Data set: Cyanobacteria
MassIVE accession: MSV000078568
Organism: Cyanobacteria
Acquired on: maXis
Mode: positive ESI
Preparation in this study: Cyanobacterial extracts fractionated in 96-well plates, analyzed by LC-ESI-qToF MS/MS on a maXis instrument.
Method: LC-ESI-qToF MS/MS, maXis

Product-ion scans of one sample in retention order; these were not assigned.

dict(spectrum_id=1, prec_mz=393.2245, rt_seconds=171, mzs=[119.0848, 127.0388, 167.0860, 183.1129, 277.1397, 280.0632, 299.1224, 300.2733, 315.1592, 317.1445, 339.1229, 359.1456, 360.1673, 361.1588, 361.1930, 391.1585, 391.2112, 393.2235], intensities=[9, 10, 11, 12, 21, 9, 9, 8, 9, 9, 9, 10, 9, 16, 18, 13, 22, 100])

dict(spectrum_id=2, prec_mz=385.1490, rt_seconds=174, mzs=[120.0817, 148.1275, 149.0882, 167.0888, 173.0870, 178.0182, 189.1352, 199.0275, 227.0529, 227.0814, 261.1584, 314.7778, 318.0739, 329.1476, 355.7380, 364.2002, 367.1459, 385.1470], intensities=[6, 7, 6, 6, 7, 12, 7, 6, 6, 6, 6, 9, 7, 6, 7, 8, 14, 100])

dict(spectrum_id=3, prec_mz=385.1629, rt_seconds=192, mzs=[203.0327, 271.0981, 285.1113, 297.1139, 298.1159, 300.1363, 323.1696, 327.1201, 328.1296, 351.1550, 353.1354, 354.1382, 355.1325, 367.1472, 368.1572, 369.1620, 370.1699, 385.1633], intensities=[4, 5, 4, 4, 7, 4, 4, 6, 5, 9, 48, 13, 5, 8, 13, 5, 5, 100])

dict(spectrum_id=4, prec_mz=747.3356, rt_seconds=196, mzs=[146.0346, 148.0886, 227.1172, 286.1107, 330.1410, 353.1376, 385.1631, 386.1676, 387.1779, 389.1186, 401.0616, 401.1413, 403.2048, 487.1442, 518.5470, 648.4249, 658.3760, 730.0964], intensities=[11, 10, 10, 13, 9, 22, 100, 20, 16, 10, 9, 9, 9, 9, 9, 10, 9, 10])

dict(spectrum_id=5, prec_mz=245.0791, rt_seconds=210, mzs=[101.0145, 109.0996, 119.0869, 134.9765, 142.9436, 154.0745, 159.0676, 166.9624, 177.0554, 203.9685, 205.1165, 211.0528, 222.9225, 224.0829, 225.9938, 228.1622, 242.2411, 245.0780], intensities=[7, 8, 9, 6, 7, 9, 7, 7, 8, 7, 9, 7, 7, 7, 7, 8, 8, 100])

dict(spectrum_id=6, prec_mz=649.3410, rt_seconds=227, mzs=[209.1317, 215.1408, 341.1822, 413.2259, 429.7039, 468.7745, 487.2878, 488.2963, 570.6027, 579.0152, 581.2395, 587.8174, 591.7422, 592.7448, 624.2968, 627.7676, 646.4332, 649.3396], intensities=[5, 7, 5, 7, 5, 5, 22, 6, 5, 5, 5, 6, 5, 6, 6, 5, 5, 100])

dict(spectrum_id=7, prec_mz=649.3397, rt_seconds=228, mzs=[128.9527, 138.0557, 191.1110, 277.1330, 279.1412, 318.1411, 323.2521, 331.1544, 421.2017, 470.0549, 487.2839, 488.2908, 510.6729, 522.1291, 547.7864, 612.9800, 647.3358, 649.3409], intensities=[8, 9, 10, 11, 10, 10, 8, 10, 10, 8, 19, 8, 8, 8, 8, 10, 10, 100])

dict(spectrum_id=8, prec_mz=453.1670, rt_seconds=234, mzs=[128.9753, 131.0837, 169.8578, 204.0653, 260.0947, 279.1646, 291.0946, 293.1322, 299.8939, 311.7727, 366.2006, 379.1290, 392.8337, 395.2041, 419.1864, 423.0829, 451.2223, 453.1664], intensities=[5, 5, 6, 6, 6, 5, 7, 5, 5, 5, 8, 5, 5, 5, 6, 6, 6, 100])

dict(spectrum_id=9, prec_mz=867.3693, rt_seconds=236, mzs=[144.0787, 162.0892, 294.1179, 315.1168, 331.1546, 437.2028, 453.1665, 453.9772, 454.1719, 455.1693, 569.2817, 646.9311, 672.8359, 748.9861, 796.7421, 802.2402, 805.7109, 862.9385], intensities=[6, 6, 6, 6, 5, 5, 100, 5, 29, 17, 6, 5, 6, 5, 6, 5, 6, 5])

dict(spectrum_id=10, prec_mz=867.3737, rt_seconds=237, mzs=[201.0797, 211.1339, 299.1534, 315.1380, 437.1951, 453.1665, 454.1700, 455.1704, 480.1239, 521.9157, 659.3114, 660.7328, 675.8594, 693.3304, 717.2526, 757.9842, 789.3258, 791.7277], intensities=[6, 6, 7, 5, 6, 100, 21, 15, 6, 6, 6, 6, 5, 6, 6, 7, 6, 5])

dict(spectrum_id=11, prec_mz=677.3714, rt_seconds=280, mzs=[175.1170, 177.9996, 270.9949, 325.1911, 347.0970, 348.1138, 367.0277, 386.2502, 497.2827, 498.4017, 511.6902, 515.3162, 516.3292, 561.0818, 639.0379, 668.2130, 675.2593, 677.3719], intensities=[6, 6, 6, 6, 5, 7, 8, 5, 6, 5, 5, 12, 8, 8, 5, 6, 9, 100])

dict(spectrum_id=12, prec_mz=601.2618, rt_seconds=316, mzs=[162.9467, 168.0933, 181.1091, 270.9819, 271.9883, 272.9871, 299.1876, 308.1320, 340.2892, 488.3485, 516.2245, 518.6149, 521.2380, 536.5529, 538.1539, 599.2622, 599.3575, 601.2612], intensities=[4, 4, 4, 9, 6, 5, 3, 4, 4, 4, 3, 4, 4, 4, 4, 5, 4, 100])

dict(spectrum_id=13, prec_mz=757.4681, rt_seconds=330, mzs=[107.9655, 226.9583, 273.1911, 279.1512, 285.2429, 287.1756, 305.1035, 329.0137, 338.2730, 390.2187, 583.2803, 632.8792, 656.2279, 665.3552, 691.9158, 738.2775, 755.5200, 757.4711], intensities=[10, 11, 10, 8, 7, 7, 8, 8, 8, 8, 11, 7, 11, 8, 11, 8, 8, 100])

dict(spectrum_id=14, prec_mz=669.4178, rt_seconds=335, mzs=[207.1419, 220.9333, 243.1189, 245.0966, 247.0604, 248.1033, 257.2205, 268.9576, 369.2924, 411.3067, 454.7979, 484.2673, 498.7708, 531.7421, 594.2675, 625.2571, 666.4908, 669.4196], intensities=[3, 3, 3, 3, 3, 4, 3, 4, 3, 7, 3, 3, 3, 3, 3, 4, 4, 100])

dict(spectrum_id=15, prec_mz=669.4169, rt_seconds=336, mzs=[249.1200, 295.1498, 333.2987, 338.6908, 341.2449, 367.2834, 372.1512, 411.3107, 429.0195, 447.9058, 462.1535, 478.9169, 555.1952, 559.1744, 563.1726, 640.1003, 661.9103, 669.4171], intensities=[5, 5, 5, 4, 5, 5, 5, 7, 5, 5, 5, 5, 5, 5, 5, 5, 5, 100])

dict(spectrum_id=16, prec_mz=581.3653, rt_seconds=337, mzs=[163.1527, 226.9525, 230.9941, 243.9512, 247.2544, 262.1017, 264.9740, 280.2332, 339.2880, 353.2583, 353.2825, 354.2690, 494.7518, 497.3095, 553.7657, 566.8484, 579.2774, 581.3654], intensities=[2, 2, 2, 2, 2, 2, 2, 2, 2, 2, 2, 3, 2, 2, 3, 2, 7, 100])

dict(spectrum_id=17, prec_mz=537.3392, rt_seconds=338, mzs=[147.0853, 169.0833, 294.0634, 319.1824, 330.8469, 336.9092, 357.1434, 383.2950, 403.7169, 420.1734, 433.3423, 443.0413, 449.8285, 495.3461, 498.3753, 510.0574, 535.2634, 537.3377], intensities=[6, 7, 6, 6, 6, 5, 5, 7, 6, 6, 5, 7, 5, 5, 5, 6, 6, 100])

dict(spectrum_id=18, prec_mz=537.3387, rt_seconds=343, mzs=[119.0913, 147.1236, 159.1832, 201.0429, 205.0473, 221.0810, 243.2925, 273.1089, 285.0782, 285.7608, 374.1424, 459.9778, 489.2640, 489.4841, 490.2638, 495.2711, 516.7840, 537.3393], intensities=[9, 8, 7, 9, 7, 9, 8, 7, 10, 7, 10, 8, 8, 7, 7, 9, 7, 100])

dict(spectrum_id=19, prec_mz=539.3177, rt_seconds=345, mzs=[184.0784, 245.0405, 246.7445, 349.0726, 376.2210, 377.2173, 443.2466, 454.1445, 487.2677, 493.2787, 498.5130, 506.1454, 508.0098, 519.2094, 520.0034, 537.3412, 537.5590, 539.3245], intensities=[8, 8, 8, 8, 8, 8, 8, 8, 10, 9, 8, 8, 9, 12, 8, 100, 8, 56])

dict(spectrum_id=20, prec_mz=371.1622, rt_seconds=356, mzs=[121.0631, 133.0648, 177.1300, 205.1304, 207.0934, 245.9295, 251.2673, 258.2786, 281.0971, 284.2963, 304.9477, 324.8185, 328.1918, 345.1314, 347.2274, 368.2570, 369.2699, 371.1633], intensities=[9, 8, 10, 11, 9, 11, 8, 9, 10, 8, 8, 8, 8, 9, 8, 9, 9, 100])

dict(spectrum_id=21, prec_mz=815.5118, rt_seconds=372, mzs=[129.0569, 189.1271, 226.9526, 271.0443, 380.2658, 395.1967, 396.1904, 408.2447, 421.2187, 474.2506, 491.2344, 515.3196, 573.3306, 602.7351, 621.8430, 624.7747, 716.4005, 815.5109], intensities=[5, 5, 5, 5, 5, 5, 5, 5, 5, 5, 6, 8, 6, 5, 7, 6, 6, 100])

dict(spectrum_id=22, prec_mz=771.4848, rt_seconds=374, mzs=[148.0865, 155.0845, 171.1030, 301.1448, 313.2758, 393.2528, 415.6983, 474.2554, 495.3557, 529.3544, 536.7433, 565.1210, 752.6017, 758.3911, 768.4711, 769.3578, 769.4453, 771.4872], intensities=[4, 4, 4, 7, 4, 4, 4, 4, 5, 4, 4, 5, 7, 4, 5, 7, 4, 100])

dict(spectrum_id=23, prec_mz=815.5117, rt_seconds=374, mzs=[137.0966, 191.0071, 192.0426, 313.2688, 354.8869, 394.8964, 425.2399, 513.2230, 521.3302, 569.8100, 629.8150, 659.3585, 728.3407, 758.4075, 786.4233, 797.5527, 813.3572, 815.5110], intensities=[5, 7, 6, 5, 4, 5, 4, 5, 4, 7, 4, 5, 6, 4, 5, 5, 5, 100])

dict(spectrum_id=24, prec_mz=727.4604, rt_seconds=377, mzs=[152.8542, 188.9190, 226.9485, 232.1268, 398.3163, 408.2001, 417.1678, 454.1868, 455.1798, 464.3423, 503.6944, 559.7579, 617.7250, 635.1647, 640.3367, 712.9202, 724.5055, 727.4592], intensities=[1, 2, 3, 2, 2, 2, 2, 3, 2, 2, 2, 2, 2, 2, 2, 2, 2, 100])

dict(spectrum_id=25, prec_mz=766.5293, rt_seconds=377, mzs=[127.0319, 135.0764, 149.0809, 187.0743, 205.1244, 243.1281, 247.2058, 285.1119, 427.9810, 502.1590, 654.2209, 690.3778, 699.3334, 717.3591, 724.1397, 733.8231, 763.3527, 766.5274], intensities=[31, 28, 31, 26, 30, 30, 37, 29, 31, 32, 31, 29, 29, 29, 28, 26, 27, 100])

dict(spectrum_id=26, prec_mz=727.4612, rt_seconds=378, mzs=[226.9522, 268.2038, 291.2303, 395.4611, 405.1454, 560.3367, 641.3414, 642.3593, 643.3009, 645.1346, 646.6066, 663.3798, 680.7885, 723.5074, 725.2214, 725.5192, 725.8461, 727.4598], intensities=[1, 1, 1, 1, 1, 1, 1, 1, 2, 1, 1, 1, 1, 1, 1, 1, 1, 100])

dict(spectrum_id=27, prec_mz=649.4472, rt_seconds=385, mzs=[91.0514, 107.0882, 236.1560, 242.1702, 250.1798, 330.1811, 347.1528, 421.9540, 442.4214, 447.8383, 483.3412, 491.3092, 566.1237, 572.6442, 618.4031, 628.0771, 647.2705, 649.4497], intensities=[9, 7, 7, 8, 8, 7, 7, 8, 7, 9, 7, 9, 7, 7, 7, 7, 7, 100])

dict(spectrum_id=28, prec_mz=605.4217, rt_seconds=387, mzs=[157.0987, 191.0285, 192.0753, 195.0631, 230.9335, 236.1405, 313.2717, 344.1739, 371.1687, 397.2564, 439.1125, 440.7065, 537.3650, 541.3337, 602.4453, 603.2819, 605.4237], intensities=[8, 10, 8, 9, 9, 6, 7, 8, 7, 9, 7, 7, 10, 5, 7, 12, 100])

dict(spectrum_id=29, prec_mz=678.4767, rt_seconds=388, mzs=[126.0604, 133.0852, 153.0511, 218.1523, 265.1781, 267.2661, 305.0897, 386.2111, 484.2101, 537.0605, 541.3447, 542.9435, 575.3190, 586.4332, 665.4838, 670.9012, 675.3513, 678.4810], intensities=[41, 48, 45, 37, 48, 40, 46, 40, 44, 48, 89, 38, 45, 42, 38, 40, 51, 100])

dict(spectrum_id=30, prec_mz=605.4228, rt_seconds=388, mzs=[163.1477, 236.1591, 247.1825, 329.1946, 371.1613, 412.0536, 416.1827, 424.9070, 456.1785, 495.3356, 532.2517, 540.6044, 573.3495, 603.8593, 605.4241], intensities=[8, 6, 10, 7, 8, 7, 7, 7, 7, 7, 7, 8, 9, 7, 100])

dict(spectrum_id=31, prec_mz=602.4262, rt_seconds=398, mzs=[106.0733, 146.1284, 226.9493, 236.1498, 237.1497, 295.1837, 346.1877, 362.1290, 364.1916, 434.9012, 456.3689, 474.3802, 475.3831, 533.9239, 599.8110, 600.4119, 600.4869, 602.4246], intensities=[5, 5, 7, 7, 7, 6, 7, 5, 12, 5, 4, 8, 14, 4, 5, 7, 6, 100])

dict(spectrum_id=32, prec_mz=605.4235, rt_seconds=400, mzs=[157.0983, 209.0769, 213.9106, 235.7675, 236.1440, 236.1712, 237.1513, 345.0494, 346.1780, 364.1947, 367.2144, 473.7604, 478.7902, 512.8839, 521.3654, 602.4288, 603.4268, 605.4219], intensities=[8, 8, 8, 7, 8, 9, 8, 7, 8, 11, 8, 8, 7, 7, 8, 40, 9, 100])

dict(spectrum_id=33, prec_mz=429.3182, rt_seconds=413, mzs=[133.0896, 144.0737, 172.0906, 177.1109, 217.1595, 222.9313, 226.9483, 318.1941, 325.3235, 337.1645, 371.7513, 381.1698, 393.1174, 410.2086, 411.7014, 426.2570, 426.7564, 429.3184], intensities=[17, 24, 20, 17, 23, 21, 16, 22, 17, 23, 19, 18, 19, 17, 17, 18, 18, 100])

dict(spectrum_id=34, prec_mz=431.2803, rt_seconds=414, mzs=[158.9622, 175.0931, 188.1017, 210.1227, 226.9554, 277.0961, 301.0909, 329.1867, 329.6789, 340.2068, 342.2193, 362.8526, 369.6668, 415.1819, 424.2747, 425.7066, 429.3187, 431.2794], intensities=[3, 3, 3, 3, 8, 3, 3, 8, 4, 3, 4, 3, 3, 3, 3, 3, 14, 100])

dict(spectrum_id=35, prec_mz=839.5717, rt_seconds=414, mzs=[160.0632, 226.9552, 289.1417, 301.1738, 314.2813, 316.2127, 390.2656, 540.3861, 555.4288, 566.8932, 635.3747, 709.7822, 730.3489, 748.4734, 765.1290, 769.3684, 779.3764, 839.5716], intensities=[6, 11, 6, 7, 6, 8, 7, 7, 6, 9, 6, 6, 6, 7, 8, 6, 7, 100])

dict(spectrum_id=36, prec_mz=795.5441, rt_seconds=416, mzs=[173.0687, 205.1216, 209.1115, 218.1405, 257.1023, 285.1153, 295.1565, 313.2679, 314.2776, 467.3665, 535.2541, 572.2964, 603.8536, 606.3903, 700.3391, 727.1529, 745.5368, 795.5431], intensities=[5, 5, 5, 5, 4, 5, 5, 10, 5, 12, 4, 5, 5, 5, 5, 5, 4, 100])

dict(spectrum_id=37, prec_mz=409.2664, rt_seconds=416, mzs=[159.1155, 213.1283, 239.1382, 243.1436, 265.2073, 270.3106, 289.1556, 301.9206, 315.1098, 318.2052, 319.2001, 322.9232, 340.9213, 354.9613, 382.8820, 383.0806, 406.7658, 409.2664], intensities=[5, 5, 5, 8, 7, 5, 5, 6, 5, 5, 6, 6, 6, 6, 6, 6, 5, 100])

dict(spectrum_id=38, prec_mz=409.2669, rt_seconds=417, mzs=[199.1144, 203.0231, 268.2626, 295.2555, 297.1978, 307.6746, 309.2104, 318.1944, 323.2772, 332.1620, 365.0893, 377.8511, 382.2783, 406.2537, 406.7582, 407.2635, 409.2683], intensities=[3, 3, 4, 5, 3, 5, 4, 9, 3, 3, 4, 4, 4, 3, 5, 3, 100])

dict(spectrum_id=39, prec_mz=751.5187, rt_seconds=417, mzs=[126.0961, 211.7908, 337.2926, 390.1676, 413.3956, 423.1073, 457.3946, 475.3949, 534.1400, 559.3245, 583.2466, 599.6160, 604.8226, 635.8216, 684.2776, 740.9135, 749.5959, 751.5193], intensities=[6, 5, 5, 5, 5, 7, 6, 5, 5, 5, 5, 6, 6, 5, 6, 5, 6, 100])

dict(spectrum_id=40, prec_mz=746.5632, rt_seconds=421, mzs=[183.0803, 201.1302, 226.9581, 236.1464, 263.1301, 345.6742, 348.2913, 371.2258, 382.2741, 547.3412, 583.4866, 585.4545, 675.7344, 682.2950, 693.4763, 742.4916, 743.3734, 746.5593], intensities=[50, 32, 32, 36, 38, 35, 36, 34, 36, 37, 37, 33, 33, 46, 37, 36, 36, 100])

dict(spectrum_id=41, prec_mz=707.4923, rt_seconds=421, mzs=[125.0990, 198.9825, 225.1150, 226.9588, 250.1103, 261.2354, 348.2885, 382.2733, 383.2739, 441.1493, 494.3353, 514.1962, 610.2384, 617.4081, 644.8063, 703.5364, 705.4200, 707.4915], intensities=[1, 1, 1, 1, 1, 1, 2, 4, 2, 1, 1, 1, 1, 1, 1, 1, 1, 100])

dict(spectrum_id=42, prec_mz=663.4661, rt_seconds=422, mzs=[201.1134, 226.9613, 274.1525, 294.9512, 337.0989, 373.2305, 442.2202, 473.3098, 481.2614, 497.9706, 526.7736, 540.0718, 574.1831, 579.3932, 621.0731, 629.4939, 660.5176, 663.4639], intensities=[3, 5, 4, 4, 5, 3, 3, 4, 4, 4, 4, 4, 4, 4, 4, 3, 4, 100])

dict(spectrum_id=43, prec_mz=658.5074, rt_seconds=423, mzs=[133.0827, 211.1394, 229.1552, 274.1424, 280.9162, 287.8604, 313.2678, 319.1570, 348.1096, 402.2460, 421.3612, 457.3261, 459.2808, 485.7743, 543.7780, 558.4348, 656.4642, 658.5015], intensities=[31, 27, 29, 28, 28, 29, 28, 29, 36, 28, 31, 30, 99, 37, 30, 29, 46, 100])

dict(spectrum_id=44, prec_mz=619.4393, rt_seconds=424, mzs=[145.0836, 257.1179, 264.2678, 281.0663, 295.1116, 325.1548, 349.1873, 417.6877, 417.8341, 496.7761, 499.1656, 504.7976, 513.3837, 523.1661, 585.7916, 616.5128, 617.3355, 619.4373], intensities=[4, 5, 4, 5, 6, 4, 4, 5, 5, 5, 6, 5, 4, 6, 5, 5, 5, 100])

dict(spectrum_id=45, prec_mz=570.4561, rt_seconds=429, mzs=[158.9622, 177.1142, 265.1616, 285.1855, 314.2762, 326.9410, 333.1529, 367.2561, 371.2292, 372.2543, 384.1483, 447.2272, 455.9270, 526.7094, 532.2509, 545.4781, 553.4221, 570.4550], intensities=[26, 33, 22, 18, 20, 18, 21, 20, 100, 19, 20, 21, 18, 23, 19, 21, 31, 49])

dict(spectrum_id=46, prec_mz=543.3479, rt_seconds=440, mzs=[90.9792, 136.0403, 137.1406, 144.1001, 294.9512, 297.0948, 334.2074, 338.9799, 381.2906, 385.1439, 442.4756, 445.2094, 461.7381, 482.2936, 519.5265, 519.9984, 541.3151, 543.3485], intensities=[8, 9, 9, 8, 8, 8, 10, 9, 8, 9, 9, 8, 9, 9, 14, 8, 8, 100])

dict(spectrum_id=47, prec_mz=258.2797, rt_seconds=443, mzs=[137.0987, 170.9569, 178.9887, 180.9914, 188.9796, 189.1626, 190.0011, 190.9826, 201.1333, 207.1733, 216.9279, 224.8584, 228.2315, 256.2632, 256.3058, 258.2777], intensities=[6, 5, 5, 5, 4, 5, 6, 6, 7, 6, 4, 5, 6, 15, 6, 100])

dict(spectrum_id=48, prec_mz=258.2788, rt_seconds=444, mzs=[117.0972, 119.9835, 159.1180, 189.1626, 197.0222, 210.9084, 214.9160, 215.1962, 220.9509, 237.2184, 239.1289, 240.2682, 244.8255, 256.2602, 256.3013, 258.2770], intensities=[6, 5, 6, 13, 6, 7, 6, 7, 9, 5, 6, 5, 5, 13, 8, 100])

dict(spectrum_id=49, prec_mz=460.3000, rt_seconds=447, mzs=[236.1617, 327.6971, 349.2394, 351.1929, 352.2063, 362.2461, 373.1764, 380.2377, 395.3264, 424.2992, 437.2365, 440.6934, 454.9032, 457.2830, 458.2331, 458.2672, 458.3182, 460.2974], intensities=[4, 4, 4, 7, 4, 4, 4, 4, 4, 4, 5, 4, 4, 4, 4, 4, 4, 100])

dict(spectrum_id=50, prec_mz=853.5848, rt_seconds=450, mzs=[135.0024, 155.0683, 226.9500, 302.1281, 337.2855, 363.1714, 383.1701, 437.1830, 504.3333, 603.4285, 609.4669, 729.3817, 790.6302, 799.4014, 807.9835, 814.5781, 850.5880, 853.5851], intensities=[9, 7, 7, 8, 7, 7, 8, 13, 7, 8, 8, 7, 7, 8, 9, 7, 11, 100])

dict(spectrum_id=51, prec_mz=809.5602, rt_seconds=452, mzs=[158.9623, 159.1205, 176.0347, 226.9553, 263.1304, 317.2047, 351.1803, 474.3783, 479.3609, 626.2922, 655.7692, 697.9391, 714.2172, 721.2502, 792.5620, 805.5803, 805.9197, 809.5569], intensities=[6, 5, 6, 6, 8, 5, 5, 7, 5, 6, 5, 5, 6, 7, 5, 5, 6, 100])

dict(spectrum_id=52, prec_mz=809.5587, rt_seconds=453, mzs=[153.0882, 167.1094, 251.1695, 262.9178, 295.2423, 386.1960, 433.2847, 458.7713, 471.2259, 494.7567, 546.7631, 583.4400, 657.8105, 703.2768, 793.3703, 805.5895, 806.6008, 809.5568], intensities=[3, 3, 3, 4, 3, 3, 3, 3, 3, 3, 3, 3, 3, 3, 3, 3, 3, 100])

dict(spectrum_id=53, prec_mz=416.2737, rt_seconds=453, mzs=[155.0820, 177.1140, 235.1296, 287.1929, 295.1466, 322.0658, 336.2049, 384.3911, 387.4368, 391.8803, 394.2557, 397.2173, 406.2166, 409.8590, 413.2784, 414.2726, 414.3357, 416.2744], intensities=[8, 7, 6, 6, 6, 6, 6, 9, 9, 6, 6, 7, 6, 7, 6, 6, 6, 100])

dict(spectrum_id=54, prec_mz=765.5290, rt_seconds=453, mzs=[149.0665, 220.9305, 243.2153, 289.9213, 307.2179, 310.0431, 313.2756, 337.2677, 347.1902, 411.1817, 474.3851, 475.3778, 523.5864, 532.7206, 558.8549, 750.3222, 762.4850, 765.5325], intensities=[7, 8, 7, 7, 7, 7, 7, 9, 7, 7, 12, 7, 6, 7, 7, 9, 7, 100])

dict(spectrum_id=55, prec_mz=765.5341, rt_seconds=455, mzs=[189.1624, 223.1276, 226.9536, 263.1271, 265.9369, 274.1690, 311.2633, 313.2777, 357.2070, 408.2079, 424.8859, 500.7636, 531.4020, 587.7302, 647.3661, 675.3861, 762.5959, 765.5322], intensities=[5, 4, 4, 3, 4, 4, 4, 4, 3, 3, 4, 3, 4, 3, 5, 4, 3, 100])

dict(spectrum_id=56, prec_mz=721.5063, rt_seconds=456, mzs=[109.1036, 187.1066, 236.1493, 263.1220, 269.8652, 299.1563, 311.2524, 350.8926, 391.2751, 409.0281, 460.7543, 474.3705, 480.3891, 522.2330, 600.1368, 623.8083, 642.8107, 721.5031], intensities=[9, 7, 9, 14, 9, 8, 8, 7, 7, 7, 9, 8, 7, 7, 8, 10, 9, 100])

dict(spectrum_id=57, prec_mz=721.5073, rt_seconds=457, mzs=[159.1383, 241.1429, 263.1369, 430.9117, 452.3350, 456.3730, 499.2997, 505.3132, 537.8726, 547.3815, 553.1240, 631.3231, 679.9843, 688.4285, 696.5991, 716.4105, 718.5023, 721.5046], intensities=[1, 1, 2, 2, 2, 2, 2, 1, 2, 1, 2, 2, 1, 2, 2, 2, 2, 100])

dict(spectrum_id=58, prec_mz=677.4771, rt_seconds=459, mzs=[197.1509, 205.0648, 226.9528, 282.8885, 321.1556, 347.1749, 369.7403, 388.0482, 431.3149, 517.3249, 517.4426, 590.6685, 642.4090, 658.6530, 668.3784, 672.5424, 673.5127, 677.4768], intensities=[6, 6, 10, 6, 6, 6, 6, 7, 5, 6, 6, 7, 6, 5, 6, 7, 9, 100])

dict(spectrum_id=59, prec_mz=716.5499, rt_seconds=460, mzs=[120.9644, 143.0867, 200.1129, 264.9287, 269.0589, 279.0983, 305.1734, 393.1260, 474.3787, 483.7594, 643.6603, 647.4175, 657.5140, 678.1228, 713.4965, 714.3721, 714.4625, 716.5583], intensities=[44, 39, 43, 40, 44, 56, 52, 56, 42, 49, 69, 52, 42, 46, 35, 42, 47, 100])

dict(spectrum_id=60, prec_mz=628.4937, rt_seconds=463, mzs=[127.1061, 144.1025, 213.2008, 218.1404, 273.1122, 372.1700, 388.1926, 414.8375, 474.3669, 475.4643, 478.2546, 591.3788, 610.4744, 623.3419, 626.3469, 626.4067, 626.4689, 628.5021], intensities=[37, 36, 33, 34, 31, 31, 35, 30, 34, 31, 31, 34, 32, 41, 45, 34, 55, 100])

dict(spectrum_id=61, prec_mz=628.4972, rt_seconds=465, mzs=[144.0963, 147.1166, 163.1094, 177.1124, 227.1323, 236.1457, 283.1593, 340.1976, 415.2511, 416.2534, 446.3474, 447.3622, 474.3756, 475.3840, 579.2833, 615.5057, 626.4623, 628.4946], intensities=[33, 27, 26, 24, 28, 34, 32, 26, 85, 26, 38, 43, 70, 25, 26, 25, 83, 100])

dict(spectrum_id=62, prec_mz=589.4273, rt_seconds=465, mzs=[107.0842, 167.1040, 292.8596, 313.2740, 330.2099, 365.0855, 365.2377, 435.9105, 478.2678, 490.4005, 573.6541, 574.5318, 575.4956, 582.3147, 587.4072, 589.4285], intensities=[5, 6, 6, 9, 6, 6, 8, 5, 5, 6, 5, 5, 6, 6, 6, 100])

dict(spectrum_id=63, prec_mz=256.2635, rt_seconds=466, mzs=[121.0956, 161.1882, 201.1839, 215.1318, 237.1849, 254.1585, 256.2639], intensities=[4, 3, 4, 5, 4, 3, 100])

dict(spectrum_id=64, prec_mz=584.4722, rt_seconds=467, mzs=[120.0859, 158.9598, 210.1142, 239.1411, 270.3203, 309.1881, 326.1787, 371.2277, 372.2293, 512.8387, 517.1973, 519.5401, 567.4452, 581.4936, 584.4763], intensities=[22, 23, 20, 27, 21, 22, 25, 70, 43, 22, 22, 21, 38, 20, 100])

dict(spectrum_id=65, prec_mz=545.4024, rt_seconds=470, mzs=[193.0114, 217.1186, 218.8700, 301.1118, 330.1158, 349.1843, 358.2347, 414.0676, 435.0215, 509.3875, 519.1954, 542.3499, 542.8283, 543.1381, 543.4211, 543.5232, 543.8156, 545.4022], intensities=[1, 1, 1, 1, 1, 2, 1, 1, 1, 1, 1, 1, 1, 1, 1, 1, 1, 100])

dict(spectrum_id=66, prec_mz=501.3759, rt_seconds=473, mzs=[99.0419, 139.0771, 226.9500, 227.9607, 228.0568, 252.9130, 299.1978, 339.6761, 371.1580, 402.1621, 405.1412, 410.2005, 410.6924, 412.7723, 474.2972, 476.2589, 493.7775, 501.3731], intensities=[6, 6, 34, 6, 6, 6, 7, 6, 6, 6, 6, 7, 6, 7, 7, 6, 6, 100])

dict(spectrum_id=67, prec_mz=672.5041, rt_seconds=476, mzs=[144.1062, 228.9627, 236.1513, 263.0788, 349.2263, 434.2740, 435.2841, 456.3780, 474.3795, 474.4357, 475.3804, 565.4086, 566.8813, 627.3040, 654.5103, 655.5046, 670.4807, 672.5047], intensities=[3, 4, 11, 3, 4, 13, 6, 5, 23, 3, 11, 4, 3, 3, 6, 8, 4, 100])

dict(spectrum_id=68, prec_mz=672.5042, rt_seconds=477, mzs=[145.1092, 236.1490, 268.0444, 313.2836, 323.1092, 331.1474, 416.2662, 417.2654, 434.2695, 456.3643, 474.3779, 475.3821, 627.3439, 654.4926, 654.8728, 660.9683, 670.4730, 672.5041], intensities=[3, 13, 3, 4, 4, 4, 9, 3, 14, 5, 25, 4, 3, 4, 3, 4, 4, 100])

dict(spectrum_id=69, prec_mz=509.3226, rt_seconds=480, mzs=[107.9677, 142.0529, 159.1223, 167.1453, 182.0776, 216.1756, 247.9748, 265.0778, 319.1043, 358.1560, 383.1938, 407.2721, 427.2817, 507.2880, 507.3373, 507.3839, 509.3204], intensities=[6, 7, 7, 6, 7, 7, 6, 6, 6, 6, 6, 6, 7, 5, 7, 8, 100])

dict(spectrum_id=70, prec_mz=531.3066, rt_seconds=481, mzs=[145.0246, 187.1615, 191.0727, 201.0601, 262.9596, 265.1459, 426.2414, 426.6935, 431.2553, 432.2490, 449.2733, 457.1611, 468.2794, 470.2023, 493.5486, 516.4514, 529.5233, 531.3036], intensities=[7, 6, 6, 6, 5, 6, 6, 7, 26, 15, 7, 6, 5, 6, 5, 6, 6, 100])

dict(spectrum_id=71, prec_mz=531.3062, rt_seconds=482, mzs=[133.0968, 135.1227, 145.0267, 147.0298, 214.1145, 216.1814, 370.1152, 394.3266, 402.1509, 422.3548, 427.3021, 431.2515, 432.2539, 433.2648, 493.4954, 499.8249, 509.3287, 531.3049], intensities=[4, 4, 4, 4, 4, 5, 5, 4, 5, 4, 4, 15, 14, 4, 4, 4, 9, 100])

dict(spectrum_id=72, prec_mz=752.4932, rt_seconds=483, mzs=[109.0623, 201.1278, 250.0728, 422.1830, 439.2206, 469.3341, 505.2727, 509.3228, 509.8245, 510.3280, 511.2539, 511.2854, 531.3659, 550.3427, 653.4426, 719.5414, 749.5531, 752.5012], intensities=[4, 4, 6, 4, 6, 9, 5, 100, 24, 19, 4, 4, 6, 5, 5, 4, 6, 12])

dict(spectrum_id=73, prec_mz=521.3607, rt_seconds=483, mzs=[198.1161, 246.2071, 271.3097, 295.2353, 329.1874, 373.1656, 375.2022, 408.2646, 451.8148, 509.3286, 510.3329, 515.8092, 518.3231, 519.3871, 519.8401, 521.3592], intensities=[4, 4, 4, 4, 4, 4, 4, 4, 5, 10, 3, 4, 6, 6, 4, 100])

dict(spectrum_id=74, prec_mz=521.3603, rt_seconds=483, mzs=[177.1112, 187.0308, 189.0176, 195.1299, 211.0414, 270.3188, 278.1913, 319.9402, 327.2032, 349.2288, 363.3158, 402.1988, 415.8438, 479.3481, 509.3206, 519.4304, 519.4951, 521.3608], intensities=[2, 2, 2, 2, 2, 4, 2, 2, 5, 2, 2, 2, 2, 3, 4, 2, 2, 100])
